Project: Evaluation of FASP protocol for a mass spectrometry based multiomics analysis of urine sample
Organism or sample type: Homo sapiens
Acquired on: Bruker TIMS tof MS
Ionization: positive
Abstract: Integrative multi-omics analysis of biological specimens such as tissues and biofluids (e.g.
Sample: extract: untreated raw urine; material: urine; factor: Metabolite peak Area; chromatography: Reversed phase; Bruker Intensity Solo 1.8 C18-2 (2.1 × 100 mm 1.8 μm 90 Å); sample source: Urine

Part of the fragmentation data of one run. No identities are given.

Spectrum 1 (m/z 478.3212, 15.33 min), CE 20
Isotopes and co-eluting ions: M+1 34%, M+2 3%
- above 15% of base peak: 114.0624, 120.9618, 124.9989, 207.7775, 316.2381, 333.0296, 339.2973, 367.3854, 426.8341, 435.2928, 444.0388, 468.8719, 478.3178

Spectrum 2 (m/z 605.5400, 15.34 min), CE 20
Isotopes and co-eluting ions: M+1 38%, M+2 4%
- above 15% of base peak: 165.1609, 194.8951, 197.9725, 299.1539, 322.2648, 328.2506, 331.2217, 468.0392, 499.1934, 603.5281, 605.5424
- below 15%: 57.9651, 123.1602, 126.1609, 144.1718, 152.8631, 162.1888, 373.7755

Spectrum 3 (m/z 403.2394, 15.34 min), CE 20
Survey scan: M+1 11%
- above 15% of base peak: 83.0839, 403.2401
- below 15%: 113.0439, 196.2363, 224.8596, 321.9881, 342.1491, 369.9928, 370.3018

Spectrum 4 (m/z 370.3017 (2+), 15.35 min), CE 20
- above 15% of base peak: 41.0411, 46.0357, 55.0541, 57.0685, 61.0490, 67.0517, 71.0846, 81.0677, 93.0727, 109.1018, 142.0751, 145.0960, 149.1312, 183.1160, 184.0693, 197.1291, 215.1782, 372.1998

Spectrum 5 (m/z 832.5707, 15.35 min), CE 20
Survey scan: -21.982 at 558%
- above 15% of base peak: 146.9794, 147.9838, 184.0698, 456.7531, 545.4925, 567.2015, 597.1691, 605.5368, 648.5544, 649.5069, 650.5739, 652.5897, 652.6974, 771.4789, 774.5582, 808.5549, 830.5605, 832.5662

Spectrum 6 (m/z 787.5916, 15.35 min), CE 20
- above 15% of base peak: 184.0704
- below 15%: 124.9980, 185.0745, 785.5731, 785.6425, 787.5917

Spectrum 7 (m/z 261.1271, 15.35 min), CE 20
- above 15% of base peak: 43.0072, 55.0529, 65.0207, 81.0675, 82.9863, 90.9099, 123.8799, 126.0464, 185.1013, 192.0840, 208.0381, 217.2164, 233.1361, 238.1352, 238.8537, 261.1294

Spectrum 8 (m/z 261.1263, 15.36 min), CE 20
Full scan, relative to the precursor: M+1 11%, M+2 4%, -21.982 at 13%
- above 15% of base peak: 41.0359, 261.1263
- below 15%: 71.0687, 99.0447, 104.9587, 162.9724, 182.0629, 219.2062, 223.7956, 248.9514

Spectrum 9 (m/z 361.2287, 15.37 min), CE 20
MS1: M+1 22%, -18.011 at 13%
- above 15% of base peak: 55.0540, 58.0811, 67.0528, 300.1616, 361.2279
- below 15%: 82.9935, 138.8213, 162.1148, 169.1803, 217.8679, 231.1343, 249.7407, 300.2299, 319.2358, 338.9991, 343.1442, 344.3506, 356.2878

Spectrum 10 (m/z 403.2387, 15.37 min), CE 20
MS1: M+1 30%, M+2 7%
- above 15% of base peak: 86.0961, 135.0415, 137.0200, 184.0713, 202.0695, 209.0553, 297.1060, 403.2410
- below 15%: 54.0499, 72.0526, 158.8554, 198.9426, 270.2519, 335.6736, 356.9200, 381.2634

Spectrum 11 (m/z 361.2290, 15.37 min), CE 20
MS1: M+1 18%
- above 15% of base peak: 279.0298, 361.2289
- below 15%: 45.0174, 61.0385, 66.9717, 144.8861, 184.0704, 229.0128, 311.0718, 329.0005, 349.3971

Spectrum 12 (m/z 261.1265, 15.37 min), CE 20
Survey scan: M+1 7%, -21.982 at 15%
- above 15% of base peak: 154.1380, 261.1275
- below 15%: 69.8983, 141.8599, 152.9806, 166.1196, 183.0312, 207.8002, 237.0208

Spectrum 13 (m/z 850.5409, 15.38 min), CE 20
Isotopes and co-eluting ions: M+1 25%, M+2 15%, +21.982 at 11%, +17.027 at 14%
- above 15% of base peak: 146.9795, 184.0698, 564.0793, 576.4951, 578.5010, 599.5486, 670.2029, 690.6489, 723.4840, 724.4930, 781.5480, 782.5510, 782.5701, 790.5493, 802.0480, 836.6835, 848.5167, 850.5380

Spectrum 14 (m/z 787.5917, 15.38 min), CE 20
- above 15% of base peak: 184.0705
- below 15%: 124.9976, 185.0734, 785.5742, 785.6412, 787.5905

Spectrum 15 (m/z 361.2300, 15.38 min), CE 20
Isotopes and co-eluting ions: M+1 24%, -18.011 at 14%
- above 15% of base peak: 98.0574, 158.9606, 243.0936, 264.0245, 345.2410, 361.2277
- below 15%: 122.9735, 164.0034, 190.8096, 212.1891, 223.2194, 295.8067, 304.6793, 327.0392, 329.6651, 329.7964

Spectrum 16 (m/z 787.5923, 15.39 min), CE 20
- above 15% of base peak: 184.0699
- below 15%: 124.9973, 185.0758, 186.0726, 785.6396, 787.5897

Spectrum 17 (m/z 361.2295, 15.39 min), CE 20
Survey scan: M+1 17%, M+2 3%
- above 15% of base peak: 361.2296
- below 15%: 71.9592, 75.9530, 123.0399, 135.9786, 170.1404, 174.0061, 203.1703, 204.9080, 215.0127, 264.2652, 307.7376, 309.1896, 316.3946, 325.2083, 341.8410

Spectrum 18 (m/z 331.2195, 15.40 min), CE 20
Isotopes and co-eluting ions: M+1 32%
- above 15% of base peak: 102.9684, 121.0636, 228.0949, 331.2192
- below 15%: 46.9615, 49.0236, 143.9040, 166.9796, 263.9459, 285.6874

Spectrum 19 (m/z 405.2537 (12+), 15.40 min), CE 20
- above 15% of base peak: 41.0377, 43.0539, 44.0484, 55.0531, 57.0692, 60.0792, 69.0675, 85.0988, 94.0675, 184.0701, 187.0724, 262.2496, 264.2659, 405.2549
- below 15%: 71.0703, 124.9999, 293.1291, 324.1523

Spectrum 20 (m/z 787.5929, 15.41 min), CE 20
- above 15% of base peak: 184.0703
- below 15%: 124.9964, 185.0740, 785.5760, 785.6414, 787.5924

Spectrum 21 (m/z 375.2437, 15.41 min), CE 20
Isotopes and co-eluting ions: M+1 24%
- above 15% of base peak: 375.2459
- below 15%: 45.9822, 46.9728, 97.8750, 128.0890, 158.0679, 172.0583, 204.8219, 228.1381, 259.7572, 264.1144, 284.2335, 318.2035, 320.1154, 344.9049, 361.9708, 362.1323, 367.3251

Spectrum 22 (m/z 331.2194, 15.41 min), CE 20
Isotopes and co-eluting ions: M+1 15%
- above 15% of base peak: 56.0570, 201.8635, 314.2816, 331.2203
- below 15%: 114.8458, 189.0691, 234.9685, 237.1370, 250.8945, 266.0131

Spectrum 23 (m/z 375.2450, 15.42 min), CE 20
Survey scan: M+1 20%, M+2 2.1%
- above 15% of base peak: 375.2450
- below 15%: 128.1281, 141.0657, 165.0662, 185.0568, 186.0668, 207.0962, 212.0352, 241.2377, 252.7151, 263.2519, 274.2144, 292.1414, 294.1065, 296.1258, 300.3437, 316.7275, 356.1776

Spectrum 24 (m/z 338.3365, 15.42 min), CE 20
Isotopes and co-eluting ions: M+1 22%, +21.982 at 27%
- above 15% of base peak: 55.0518, 81.0747, 261.0170, 277.1762, 299.2122, 338.3337
- below 15%: 68.9306, 125.1285, 127.1409, 148.8882, 154.8399, 175.9855, 212.8306, 230.8667, 231.7991, 305.0964, 317.0044, 326.2211

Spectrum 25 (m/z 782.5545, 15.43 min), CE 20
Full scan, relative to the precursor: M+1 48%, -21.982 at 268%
- above 15% of base peak: 146.9794, 184.0705, 780.5396, 782.5543
- below 15%: 71.0735, 124.9977, 127.1478, 135.1152, 163.1453, 263.2325, 575.4959, 576.5004, 577.5093, 578.5139, 597.4764, 598.4771, 599.4924, 723.4826

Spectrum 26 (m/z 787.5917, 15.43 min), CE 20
- above 15% of base peak: 184.0702
- below 15%: 124.9970, 185.0723, 785.6399, 787.5903

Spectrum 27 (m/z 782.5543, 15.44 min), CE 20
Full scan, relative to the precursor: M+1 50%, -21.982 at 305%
- above 15% of base peak: 146.9790, 184.0703, 780.5380, 782.5550
- below 15%: 86.0945, 109.0995, 124.9970, 185.0726, 186.0720, 576.4991, 577.5098, 597.4745, 599.4916, 723.4800

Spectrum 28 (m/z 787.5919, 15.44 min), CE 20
- above 15% of base peak: 184.0703
- below 15%: 86.0951, 124.9981, 166.0597, 185.0733, 785.5762, 785.6352, 787.5939

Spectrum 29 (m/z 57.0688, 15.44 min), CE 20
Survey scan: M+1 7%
- above 15% of base peak: 50.9594

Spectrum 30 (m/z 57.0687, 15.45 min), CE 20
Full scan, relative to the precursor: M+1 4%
- above 15% of base peak: 41.9297, 43.1289, 49.9790

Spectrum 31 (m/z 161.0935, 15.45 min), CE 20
- above 15% of base peak: 52.0773, 53.0366, 147.0699, 150.9260

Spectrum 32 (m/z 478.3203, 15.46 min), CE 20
- above 15% of base peak: 54.6804, 60.8100, 62.3840, 102.6018, 108.9716, 124.0654, 137.4027, 137.4764, 152.3777, 156.7271, 164.9186, 169.1108, 174.5207, 190.1545, 273.1090, 337.2713, 343.2222, 478.3162

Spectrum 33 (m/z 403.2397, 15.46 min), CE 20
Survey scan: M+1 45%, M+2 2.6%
- above 15% of base peak: 86.0963, 184.0729, 185.9172, 216.0926, 372.2371, 403.2383
- below 15%: 42.9639, 124.9975, 131.1380, 140.9180, 177.9299, 220.1007, 239.1841, 255.0191, 266.3080, 270.8025, 289.8092, 308.9244

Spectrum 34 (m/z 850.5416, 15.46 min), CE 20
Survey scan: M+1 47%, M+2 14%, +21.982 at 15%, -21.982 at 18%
- above 15% of base peak: 162.9528, 184.0708, 185.0784, 305.2750, 507.3750, 577.5082, 590.5130, 597.4848, 598.5420, 599.4908, 604.5281, 721.4698, 722.4694, 780.5374, 781.5369, 782.5583, 848.5295, 850.5407

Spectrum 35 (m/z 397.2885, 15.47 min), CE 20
- above 15% of base peak: 45.0327, 45.0408, 45.0544, 55.0166, 57.0689, 60.0803, 71.0828, 86.0949, 103.0516, 119.0832, 167.1239, 262.2505, 263.2488, 264.2643, 265.2655, 271.1479, 303.8206, 339.2191

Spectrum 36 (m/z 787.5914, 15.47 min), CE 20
- above 15% of base peak: 184.0706
- below 15%: 124.9971, 185.0741, 186.0750, 605.5431, 787.5917

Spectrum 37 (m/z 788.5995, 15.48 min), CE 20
- above 15% of base peak: 184.0703, 786.5876
- below 15%: 124.9976, 185.0736, 788.5939

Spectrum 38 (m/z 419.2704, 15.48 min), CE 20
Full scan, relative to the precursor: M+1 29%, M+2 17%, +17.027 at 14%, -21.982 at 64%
- above 15% of base peak: 419.2718
- below 15%: 41.0381, 76.9466, 112.0466, 143.8719, 169.0123, 179.9483, 184.0678, 241.0351, 260.2358, 262.2562, 290.1655, 293.1319, 322.0784, 326.1896, 353.4044, 383.3237, 383.8333

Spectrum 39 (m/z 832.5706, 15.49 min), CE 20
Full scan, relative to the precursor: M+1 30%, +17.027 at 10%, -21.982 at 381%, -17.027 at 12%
- above 15% of base peak: 102.0898, 109.1013, 146.9779, 184.0691, 263.1908, 341.3001, 490.2343, 627.5274, 649.5098, 650.5183, 651.5173, 652.5968, 733.5513, 749.1374, 775.5688, 776.5814, 830.5564, 832.5673

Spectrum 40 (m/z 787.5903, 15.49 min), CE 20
- above 15% of base peak: 184.0706
- below 15%: 60.0794, 124.9979, 185.0738, 785.5762, 785.6393, 787.5912

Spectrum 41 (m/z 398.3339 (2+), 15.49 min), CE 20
- above 15% of base peak: 43.0544, 45.0334, 56.0485, 57.0693, 58.0731, 60.0798, 69.0687, 71.0836, 79.0523, 121.0642, 122.9704, 133.0893, 184.0698, 209.1162, 227.1201, 264.2629, 271.1489, 478.3191

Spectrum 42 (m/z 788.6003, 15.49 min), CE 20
- above 15% of base peak: 184.0703, 786.5886
- below 15%: 124.9972, 185.0717, 186.0755, 605.5469, 788.5978

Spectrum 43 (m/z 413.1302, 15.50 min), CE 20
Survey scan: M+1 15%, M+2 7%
- above 15% of base peak: 44.0567, 53.0366, 119.0863, 129.0696, 133.0834, 142.9357, 142.9518, 189.1609, 227.1210, 413.1288
- below 15%: 45.0323, 105.0685, 116.8521, 133.1039, 222.0586, 288.1992, 319.1916, 322.3365

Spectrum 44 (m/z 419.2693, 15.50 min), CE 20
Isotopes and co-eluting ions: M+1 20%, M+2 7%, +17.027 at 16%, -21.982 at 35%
- above 15% of base peak: 55.0529, 59.0703, 160.9541, 264.2555, 419.2709
- below 15%: 52.9166, 54.9655, 86.9616, 145.0431, 160.8186, 164.9827, 179.8766, 183.9573, 243.9771, 247.2359, 275.2169, 294.2110, 335.1448

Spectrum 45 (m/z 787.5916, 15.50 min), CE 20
- above 15% of base peak: 184.0703
- below 15%: 124.9974, 185.0751, 785.6382, 787.5894

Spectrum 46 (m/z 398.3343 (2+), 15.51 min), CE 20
- above 15% of base peak: 43.0539, 45.0337, 55.0519, 79.0519, 83.0834, 110.5379, 118.9201, 135.0983, 155.0066, 165.0904, 175.7708, 184.0690, 227.1249, 264.2635, 265.2648, 321.1985
- below 15%: 67.0401, 319.1904

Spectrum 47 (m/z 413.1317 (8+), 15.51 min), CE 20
- above 15% of base peak: 45.0327, 67.0543, 121.0780, 136.0468, 142.9363, 175.1071, 184.0700, 227.1235, 264.2632, 278.2796, 296.6530, 505.3418
- below 15%: 58.7708, 101.8549, 117.6230, 134.2230, 413.1339, 1106.9603

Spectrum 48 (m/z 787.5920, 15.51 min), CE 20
- above 15% of base peak: 184.0704
- below 15%: 124.9971, 185.0735, 785.5720, 785.6447, 787.5922

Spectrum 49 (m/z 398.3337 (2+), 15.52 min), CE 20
- above 15% of base peak: 40.9606, 41.0377, 43.0538, 45.0326, 58.0729, 71.0849, 95.0835, 104.1070, 184.0704, 262.2487, 264.2643, 265.2724, 266.2844
- below 15%: 53.0369, 132.0915, 133.0853, 155.1408, 177.1111

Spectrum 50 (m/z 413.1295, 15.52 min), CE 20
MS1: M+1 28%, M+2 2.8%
- above 15% of base peak: 61.0381, 89.0580, 97.9679, 128.9833, 134.1024, 142.9354, 144.9333, 184.8864, 227.1241, 245.1868, 247.1985, 272.1521, 321.1995, 339.2677
- below 15%: 56.9642, 144.9060, 183.1119, 222.9911

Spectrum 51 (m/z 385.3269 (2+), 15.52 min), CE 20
- above 15% of base peak: 56.0485, 60.0793, 108.0781, 184.0692, 236.2323, 262.2479, 264.2648, 387.2063, 388.2856
- below 15%: 67.5182, 71.1111, 78.6350, 83.8937, 88.7338, 104.5726, 104.7302, 124.9980, 326.8403

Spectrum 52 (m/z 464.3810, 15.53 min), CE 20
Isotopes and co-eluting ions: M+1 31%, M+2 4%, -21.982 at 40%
- above 15% of base peak: 464.3829
- below 15%: 47.0110, 55.0529, 59.0241, 120.8512, 133.1127, 149.1294, 161.0978, 174.1223, 217.1189, 221.9604, 234.0856, 286.0546, 294.1606, 322.1853, 387.0731, 434.2896, 435.3087

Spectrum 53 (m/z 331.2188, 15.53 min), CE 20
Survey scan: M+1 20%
- above 15% of base peak: 46.0662, 61.0467, 82.0269, 108.0371, 162.8300, 259.2127, 270.2822, 313.2692, 317.1275, 331.2179

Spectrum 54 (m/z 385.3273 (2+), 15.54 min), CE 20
- above 15% of base peak: 43.0543, 71.0716, 184.0710, 217.0338, 236.2352, 263.2522, 264.2612, 265.2682, 271.9760, 341.3642, 381.3792
- below 15%: 41.0409, 42.6924, 43.6840, 52.9738, 62.4237, 98.9836, 185.1542

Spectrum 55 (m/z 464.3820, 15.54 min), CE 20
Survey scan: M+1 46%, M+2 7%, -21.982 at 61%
- above 15% of base peak: 464.3822
- below 15%: 62.8890, 73.1023, 98.9835, 152.9993, 190.0831, 222.0126, 248.0546, 260.1021, 327.1191, 355.1284, 365.2617, 368.2943, 385.2907, 387.0827, 388.3127, 409.8795, 419.2473

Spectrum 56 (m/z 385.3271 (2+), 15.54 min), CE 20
- above 15% of base peak: 43.0527, 46.0419, 60.0439, 71.0982, 95.0832, 111.0238, 184.0735, 185.0828, 189.1614, 205.8197, 264.2597, 265.2697, 327.2263, 340.3635, 367.3281, 368.3825
- below 15%: 42.9887, 47.4258

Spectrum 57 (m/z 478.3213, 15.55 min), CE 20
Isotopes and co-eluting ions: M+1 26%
- above 15% of base peak: 44.0170, 46.8990, 139.8491, 147.1104, 194.1414, 209.0960, 224.8832, 230.9575, 278.9034, 288.1100, 297.9759, 324.6843, 328.8836, 329.9791, 339.2827, 349.7027, 461.1912, 478.3270

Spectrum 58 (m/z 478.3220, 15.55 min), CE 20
- above 15% of base peak: 47.0712, 135.9784, 142.9350, 144.9310, 163.0146, 261.5231, 266.2768, 277.1531, 317.1136, 340.1841, 351.1680, 421.1671, 435.2950, 448.8417, 451.5654, 478.3226

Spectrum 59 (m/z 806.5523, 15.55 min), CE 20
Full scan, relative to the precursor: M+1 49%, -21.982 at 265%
- above 15% of base peak: 146.9800, 184.0693, 804.5355
- below 15%: 441.2245, 465.2299, 603.5282, 622.4744, 622.5471, 625.5009, 625.5646, 626.5764, 652.5919, 720.4395, 748.5458, 750.4973, 780.5388, 782.5580, 806.5523

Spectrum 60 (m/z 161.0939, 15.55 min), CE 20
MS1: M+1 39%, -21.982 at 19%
- above 15% of base peak: 102.0435, 115.0546, 131.0479, 161.0934
- below 15%: 103.0632, 123.9376, 139.1659

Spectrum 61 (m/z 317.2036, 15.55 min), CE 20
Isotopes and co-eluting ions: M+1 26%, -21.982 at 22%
- above 15% of base peak: 41.0409, 47.9032, 56.0488, 112.9704, 122.9057, 137.0527, 142.0397, 151.0319, 192.9694, 262.1440, 266.9778, 278.1665, 283.2486, 317.2003

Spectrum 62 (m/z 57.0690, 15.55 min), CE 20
- above 15% of base peak: 45.4720

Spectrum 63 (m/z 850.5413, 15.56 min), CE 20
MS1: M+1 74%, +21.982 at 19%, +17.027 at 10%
- above 15% of base peak: 146.9813, 184.0697, 506.3455, 577.5114, 578.5157, 597.4800, 599.4949, 601.4984, 723.4859, 746.5111, 749.5074, 780.5415, 782.5653, 783.5579, 819.8176, 848.5243, 848.5452, 850.5419

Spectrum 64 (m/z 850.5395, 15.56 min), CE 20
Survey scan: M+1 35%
- above 15% of base peak: 45.0330, 146.9788, 465.2303, 575.4957, 576.5003, 577.5095, 597.4709, 599.4634, 599.4940, 708.3702, 721.4637, 722.4806, 780.5378, 782.5509, 783.5612, 832.5847, 848.5468, 850.5418

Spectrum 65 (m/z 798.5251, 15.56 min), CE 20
- above 15% of base peak: 184.0702
- below 15%: 124.9988, 146.9798, 166.0612, 185.0726, 195.0024, 229.1888, 489.2293, 555.2299, 714.7515, 762.5882, 776.5760, 780.5267, 781.5370, 787.5937, 796.5725, 796.6110, 798.5215

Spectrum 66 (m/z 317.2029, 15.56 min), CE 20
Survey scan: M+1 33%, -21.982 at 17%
- above 15% of base peak: 41.9786, 73.9352, 74.8883, 83.0170, 93.0351, 105.0908, 108.0110, 146.0272, 183.7911, 250.9169, 299.1987, 315.6793

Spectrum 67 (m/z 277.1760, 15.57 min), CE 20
- above 15% of base peak: 41.0387, 57.0688, 79.0566, 81.0296, 135.0770, 159.1131, 179.1079, 217.1561, 235.1657
- below 15%: 47.1167, 52.9532, 53.7914, 57.1150, 63.6893, 99.5835, 111.6744, 152.9875, 183.1142

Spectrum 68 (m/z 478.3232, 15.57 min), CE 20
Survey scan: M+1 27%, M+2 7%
- above 15% of base peak: 41.0240, 83.0847, 137.0561, 339.1519, 401.2678, 478.3226
- below 15%: 56.0557, 121.8346, 203.8295, 338.1605, 362.0605, 393.0644

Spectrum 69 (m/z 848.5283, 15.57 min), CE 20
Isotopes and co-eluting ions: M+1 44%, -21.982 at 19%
- above 15% of base peak: 146.9813, 146.9940, 184.0682, 239.9865, 406.3185, 481.3931, 576.4962, 579.2158, 597.4818, 597.5092, 598.6420, 599.5526, 600.4938, 651.8992, 780.5451, 782.5607, 808.5792, 846.5436

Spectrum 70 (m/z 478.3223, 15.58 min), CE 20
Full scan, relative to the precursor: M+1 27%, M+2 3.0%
- above 15% of base peak: 182.9968, 419.0733, 478.3247
- below 15%: 62.9963, 84.9073, 96.8886, 149.0205, 159.8276, 176.2024, 176.7912, 188.9902, 206.8565, 230.8262, 256.7885, 273.2652, 313.2573, 344.0182, 363.6892

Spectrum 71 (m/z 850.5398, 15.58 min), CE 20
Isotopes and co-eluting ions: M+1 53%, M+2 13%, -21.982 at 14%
- above 15% of base peak: 146.9806, 184.0728, 442.2326, 559.2337, 577.5214, 578.5166, 598.4781, 599.4901, 723.4845, 738.8478, 780.5390, 781.5369, 782.5435, 783.5591, 828.4171, 848.5319, 848.6241, 850.5374

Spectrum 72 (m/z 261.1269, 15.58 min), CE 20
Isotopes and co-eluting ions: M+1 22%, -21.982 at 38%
- above 15% of base peak: 52.8949, 69.0546, 147.1004, 149.1334, 150.8565, 174.8011

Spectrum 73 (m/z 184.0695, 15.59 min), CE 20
- above 15% of base peak: 103.0516, 184.0721
- below 15%: 117.1071, 172.8636

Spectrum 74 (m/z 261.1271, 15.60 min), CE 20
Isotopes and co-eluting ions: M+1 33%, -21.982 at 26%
- above 15% of base peak: 108.9570, 145.0852, 215.8655, 246.1109, 261.1273
- below 15%: 50.9078, 121.0396, 126.8398, 135.1130, 137.0289, 142.0547, 199.1356, 226.7727
